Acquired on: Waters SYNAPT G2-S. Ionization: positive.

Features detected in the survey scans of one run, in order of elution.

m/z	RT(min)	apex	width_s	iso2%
832.240	14.80	2.4e5	12	63
733.533	14.80	2.4e4	76	27
717.561	14.80	2.3e4	49	24
628.550	14.80	1.3e4	44	-
749.585	14.80	1.2e4	41	-
565.518	14.85	3.1e4	47	-
731.577	14.85	2.2e4	41	-
726.622	14.85	1.7e4	38	-
439.341	14.85	1.5e4	78	-
564.643	14.85	1.4e4	23	-
811.603	14.85	1.4e4	35	-
355.284	14.85	1.4e4	63	-
649.476	14.85	1.4e4	38	-
748.552	14.85	1.2e4	38	-
654.571	14.85	1.1e4	44	-
647.458	14.90	2.3e5	14	-
591.534	14.90	1.3e4	44	-
327.290	14.90	1.3e4	64	-
593.597	14.95	2.4e5	23	-
615.578	14.95	9.9e4	32	-
309.326	14.95	2.9e4	23	-
761.575	14.95	2.3e4	44	-
467.373	14.95	2.2e4	49	-
745.592	14.95	2.0e4	38	-
740.638	14.95	1.6e4	35	-
632.556	14.95	1.5e4	17	-
705.500	15.03	1.4e5	40	11
743.455	15.03	1.9e4	40	-
813.596	15.03	1.7e4	29	-
493.388	15.03	1.4e4	32	-
787.586	15.03	1.3e4	35	-
596.596	15.03	1.2e4	67	-
792.666	15.03	1.2e4	26	-
771.609	15.03	1.1e4	29	-
766.653	15.03	8.9e3	26	-
727.481	15.08	2.2e4	40	-
579.534	15.13	5.4e4	29	-
795.629	15.13	3.5e4	38	48
619.526	15.13	3.2e4	29	19
747.539	15.13	2.6e4	134	-
